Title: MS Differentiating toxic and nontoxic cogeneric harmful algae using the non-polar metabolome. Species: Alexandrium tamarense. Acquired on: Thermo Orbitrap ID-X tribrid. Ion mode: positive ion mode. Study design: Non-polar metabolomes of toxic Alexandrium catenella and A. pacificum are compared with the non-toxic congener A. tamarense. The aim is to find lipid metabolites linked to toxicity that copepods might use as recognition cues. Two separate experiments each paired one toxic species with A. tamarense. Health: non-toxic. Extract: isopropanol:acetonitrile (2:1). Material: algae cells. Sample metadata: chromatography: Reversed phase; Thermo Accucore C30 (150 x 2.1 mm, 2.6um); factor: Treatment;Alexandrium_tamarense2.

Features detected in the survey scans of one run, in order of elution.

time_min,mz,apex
8.56,1092.917,4.2e6
8.56,1094.923,1.5e6
8.56,968.864,1.3e6
8.56,1269.983,1.2e6
8.56,982.880,1.1e6
8.56,1214.014,9.7e5
8.56,902.803,7.8e5
8.56,916.833,5.9e5
8.57,903.741,1.4e6
8.57,1170.956,8.0e5
8.58,1097.872,9.6e5
8.59,1093.920,3.2e6
8.59,960.838,1.1e6
8.59,1244.979,9.5e5
8.59,728.659,8.4e5
8.60,1147.888,1.6e6
8.60,1121.872,9.3e5
8.60,1213.010,7.9e5
8.60,1227.026,6.2e5
8.61,1117.920,3.0e6
8.61,1159.866,1.4e6
8.61,879.799,9.1e5
8.61,1171.966,8.7e5
8.61,1224.989,6.7e5
8.62,830.760,3.7e6
8.62,1133.851,9.2e5
8.62,1198.974,6.8e5
8.63,1066.901,7.9e5
8.63,905.757,7.2e5
8.63,1212.989,5.9e5
8.63,976.833,3.7e6
8.64,915.778,2.2e6
8.64,985.899,7.9e5
8.64,984.895,7.8e5
8.65,980.900,4.4e6
8.65,994.916,2.7e6
8.65,1078.895,2.6e6
8.65,862.786,1.4e6
8.65,970.880,1.3e6
8.65,1000.833,1.3e6
8.65,938.854,7.8e5
8.66,954.885,5.4e6
8.66,1020.895,3.9e6
8.66,1034.911,2.8e6
8.66,955.772,2.0e6
8.66,889.762,1.5e6
8.66,1741.559,1.3e6
8.66,1767.574,1.1e6
8.66,930.848,9.3e5
8.66,867.781,9.2e5
8.66,907.852,6.6e5
8.66,173.448,6.2e5
8.66,893.796,5.6e5
8.67,1781.554,2.6e6
8.67,1731.538,1.9e6
8.67,1807.569,1.3e6
8.67,1857.585,1.0e6
8.67,1817.590,1.0e6
8.67,800.749,9.0e5
8.67,1094.931,6.3e5
8.67,979.852,6.2e5
8.67,947.729,5.6e5
8.68,836.770,3.6e6
8.68,968.901,3.3e6
8.68,1831.569,1.4e6
8.68,1044.896,8.8e5
8.68,1786.509,8.3e5
8.68,1791.574,7.1e5
8.68,173.449,6.6e5
8.69,904.824,5.7e5
8.70,953.837,1.3e6
8.70,968.864,6.4e5
8.70,945.731,5.7e5
8.71,1040.885,9.5e5
8.71,980.864,7.0e5
8.72,921.933,6.2e5
8.73,754.729,1.2e6
8.73,1124.891,1.1e6
8.73,820.812,8.1e5
8.73,810.755,8.1e5
8.73,907.917,7.1e5
8.74,1028.864,1.1e6
8.74,1031.883,7.5e5
8.74,1007.804,3.1e6
8.74,1072.927,2.7e6
8.74,279.159,8.3e5
8.74,1190.014,7.1e5
8.75,856.776,5.4e6
8.75,1086.942,2.2e6
8.75,808.776,1.7e6
8.75,1060.927,1.4e6
8.75,861.731,6.9e5
8.75,1203.026,6.4e5
8.76,981.788,2.1e6
8.76,1046.911,2.0e6
8.76,1123.888,1.7e6
8.76,493.408,9.1e5
8.76,1220.979,8.5e5
8.76,458.420,6.9e5
8.77,806.760,1.2e6
8.78,1026.849,2.2e6
8.78,1173.903,1.2e6
8.78,1189.010,8.2e5
8.78,1071.936,8.2e5
8.78,1070.932,7.6e5
8.79,1168.948,5.4e6
8.79,369.352,2.6e6
8.79,1194.963,2.2e6
8.79,1416.159,9.8e5
8.79,719.574,9.2e5
8.79,1215.026,6.9e5
8.79,1239.026,5.9e5
8.79,780.744,5.8e5
8.80,479.392,1.9e6
8.80,1042.901,1.8e6
8.80,860.807,1.5e6
8.80,936.838,6.5e5
8.81,1144.948,4.6e6
8.81,1000.833,3.6e6
8.81,1149.903,1.1e6
8.81,413.266,9.4e5
8.81,1221.983,8.2e5
8.83,996.896,7.1e5
8.84,905.757,1.0e6
8.84,984.896,9.4e5
8.84,1573.387,7.5e5
8.85,970.880,1.5e6
8.85,1759.570,6.3e5
8.85,1740.524,1.7e6
8.86,904.833,3.8e6
8.86,949.745,6.2e5
8.87,1714.509,2.7e6
8.87,577.519,2.3e6
8.87,932.864,1.9e6
8.87,908.807,1.6e6
8.87,1715.544,1.5e6
8.87,1741.559,1.2e6
8.87,918.849,7.5e5
8.88,952.869,2.3e6
8.88,778.765,1.5e6
8.88,880.814,1.3e6
8.88,551.503,1.2e6
8.88,887.746,1.0e6
8.88,892.833,8.4e5
8.88,917.828,7.7e5
8.88,1665.527,7.7e5
8.88,1691.540,5.7e5
8.88,916.869,5.7e5
8.88,903.857,5.6e5
8.89,1688.493,2.5e6
8.89,906.849,2.0e6
8.89,966.885,1.1e6
8.89,173.448,9.4e5
8.89,552.507,8.3e5
8.89,923.729,7.4e5
8.89,891.812,7.0e5
8.90,1657.522,3.7e6
8.90,1069.920,1.3e6
8.90,1662.478,1.2e6
8.90,1241.063,8.2e5
8.90,837.731,6.1e5
8.91,879.821,1.5e6
8.91,1769.590,8.9e5
8.91,902.854,7.8e5
8.91,1795.605,7.3e5
8.91,912.837,7.1e5
8.92,970.916,1.2e6
8.92,1497.355,8.2e5
8.92,173.449,6.9e5
8.92,954.847,5.8e5
8.93,908.864,4.2e6
8.93,962.854,3.1e6
8.93,829.726,2.4e6
8.93,1006.916,2.2e6
8.93,956.901,1.8e6
8.93,1096.947,1.4e6
8.93,1020.932,1.4e6
8.93,848.844,1.0e6
8.93,1192.029,9.6e5
8.93,972.896,7.7e5
8.93,871.715,5.8e5
8.93,955.852,5.7e5
8.94,910.822,2.2e6
8.94,1026.849,1.4e6
8.94,1311.172,1.4e6
8.94,941.793,1.2e6
8.94,664.603,1.0e6
8.94,891.778,9.1e5
8.94,1205.042,7.2e5
8.94,862.859,6.2e5
8.95,1172.971,3.6e6
8.95,1068.917,1.7e6
8.96,1002.849,4.3e6
8.96,953.836,1.5e6
8.97,1125.903,2.2e6
8.97,1191.026,1.2e6
8.97,978.864,2.7e6
8.97,1175.919,2.4e6
8.97,1241.042,1.2e6
8.97,830.796,1.0e6
8.97,1249.010,6.5e5
8.98,931.773,8.4e5
8.98,1255.057,7.5e5
8.98,996.896,7.3e5
8.98,1010.911,6.4e5
8.99,1020.916,6.0e5
9.00,804.781,3.2e6
9.00,874.859,2.0e6
9.01,888.874,1.3e6
9.01,809.736,9.1e5
9.02,742.650,9.8e5
9.02,878.796,8.2e5
9.03,1161.882,5.6e5
9.04,1151.919,1.6e6
9.04,1201.934,1.6e6
9.04,1267.057,8.5e5
9.05,884.807,1.5e6
9.05,1217.042,7.1e5
9.06,1281.073,6.5e5
9.06,1231.057,6.4e5
9.07,938.854,1.0e6
9.07,1099.888,7.2e5
9.08,922.786,1.5e6
9.08,822.755,1.3e6
9.08,868.739,8.1e5
9.08,848.771,7.8e5
9.08,852.793,6.3e5
9.08,872.771,6.2e5
9.08,895.759,6.2e5
9.08,1028.864,5.2e6
9.08,928.833,4.1e6
9.08,1094.932,3.0e6
9.08,983.804,2.1e6
9.08,1062.942,1.8e6
9.08,864.802,1.5e6
9.08,917.793,1.1e6
9.08,996.932,1.0e6
9.08,1584.218,9.3e5
9.09,986.911,4.6e6
9.09,1048.927,2.1e6
9.09,982.916,1.6e6
9.09,1268.061,7.4e5
9.10,907.773,4.5e6
9.10,1837.616,7.5e5
9.11,1036.927,4.4e6
9.11,1072.947,1.1e6
9.11,930.849,1.0e6
9.11,981.868,7.3e5
9.12,1158.958,1.4e6
9.13,808.776,2.7e6
9.14,862.822,5.3e6
9.14,1172.979,4.0e6
9.14,1222.995,3.5e6
9.14,1044.917,1.3e6
9.14,1177.935,8.1e5
9.14,867.778,6.8e5
9.15,1099.967,1.8e6
9.15,852.838,1.5e6
9.15,926.817,1.3e6
9.15,787.715,1.2e6
9.15,932.901,1.0e6
9.15,1030.880,9.6e5
9.15,866.854,9.2e5
9.15,1227.950,7.6e5
9.15,946.917,7.4e5
9.15,1103.918,5.7e5
9.16,1096.948,5.0e6
9.16,841.762,6.1e5
9.17,836.807,4.2e6
9.17,1070.932,2.1e6
9.17,1150.986,1.3e6
9.17,906.885,9.8e5
9.17,920.901,7.5e5
9.17,1178.938,6.2e5
9.17,1219.057,6.0e5
9.17,1175.997,5.6e5
9.18,1101.903,1.5e6
9.18,1153.934,9.2e5
9.18,1167.026,9.0e5
9.19,1009.820,9.4e5
9.19,839.747,8.2e5
9.19,1075.888,6.2e5
9.19,1181.042,5.7e5
9.20,834.791,5.0e6
9.20,413.266,1.3e6
9.20,1059.836,9.1e5
9.20,904.870,6.5e5
9.20,918.885,5.6e5
9.20,893.794,6.1e5
9.21,888.838,3.9e6
9.21,958.916,8.3e5
9.21,972.932,6.3e5
9.23,1249.011,8.6e5
9.23,1500.253,8.4e5
9.23,1156.984,6.4e5
9.24,761.621,6.4e5
9.25,954.849,2.3e6
9.27,1617.449,1.8e6
9.27,1622.405,6.5e5
9.29,928.833,4.6e6
9.29,906.849,1.4e6
9.30,1739.601,3.4e6
9.30,808.776,1.4e6
9.30,1744.556,1.2e6
9.30,934.880,1.1e6
9.30,920.864,6.6e5
9.31,1032.911,3.4e6
9.31,922.880,3.4e6
9.31,1080.895,3.2e6
9.31,1098.962,1.3e6
9.31,1159.000,1.3e6
9.31,1713.585,1.3e6
9.31,910.822,1.2e6
9.31,862.823,7.6e5
9.31,832.812,6.4e5
9.31,1269.094,5.6e5
9.31,936.896,2.6e6
9.31,1128.922,1.7e6
9.31,857.757,1.5e6
9.31,1125.982,1.0e6
9.31,1868.681,6.1e5
9.31,173.448,5.7e5
9.32,1090.989,1.5e6
9.33,1076.973,2.5e6
9.33,806.796,2.5e6
9.33,876.875,1.3e6
9.33,938.854,1.3e6
9.33,890.890,1.0e6
9.33,1355.233,6.2e5
9.33,1053.903,5.7e5
9.34,794.681,4.2e6
9.34,1048.948,2.6e6
9.34,1074.963,1.8e6
9.34,909.788,1.8e6
9.34,1011.850,5.7e5
9.35,974.911,2.4e6
9.35,1395.265,2.2e6
9.35,988.927,2.0e6
9.35,962.853,1.8e6
9.35,706.650,1.2e6
9.35,1016.900,1.0e6
9.36,1148.979,4.7e6
9.36,1127.919,1.7e6
9.36,1251.025,8.9e5
9.37,1184.958,4.5e6
9.37,1193.042,1.1e6
9.37,1207.057,8.5e5
9.37,1046.932,6.0e5
9.38,1185.015,1.3e6
9.38,1105.935,6.0e5
9.40,1100.979,3.5e6
9.40,1174.995,1.8e6
9.41,458.420,9.3e5
9.41,892.833,8.1e5
9.41,1277.042,6.4e5
9.42,1006.880,4.7e6
9.42,1072.948,3.0e6
9.42,1129.934,2.2e6
9.42,1195.057,1.9e6
9.42,1209.073,1.3e6
9.42,1050.943,1.3e6
9.42,1010.947,8.9e5
9.42,1181.966,8.2e5
9.42,1024.963,7.9e5
9.43,1098.964,2.7e6
9.43,906.885,2.2e6
9.43,1000.927,1.9e6
9.43,1203.026,1.8e6
9.43,920.901,1.7e6
9.43,1014.943,1.5e6
9.43,935.804,1.2e6
9.43,1064.958,1.1e6
9.43,985.819,1.0e6
9.43,1211.031,6.0e5
9.43,1247.089,5.9e5
9.43,1180.021,5.9e5
9.43,954.849,4.5e6
9.43,960.932,2.6e6
9.43,974.948,1.7e6
9.43,841.762,1.1e6
9.43,537.524,8.3e5
9.44,880.869,1.9e6
9.44,934.916,1.8e6
9.44,894.885,1.7e6
9.44,948.932,1.2e6
9.44,815.747,1.1e6
9.44,895.809,1.1e6
9.44,313.274,6.1e5
9.44,750.559,5.9e5
9.45,1201.011,1.2e6
9.45,1303.057,7.8e5
9.46,1155.950,1.7e6
9.47,1221.073,1.8e6
9.47,1235.089,1.1e6
9.48,1126.995,2.7e6
9.50,1102.995,5.2e6
9.50,911.804,5.0e6
9.50,1795.664,1.9e6
9.50,1022.933,1.3e6
9.50,1026.943,9.2e5
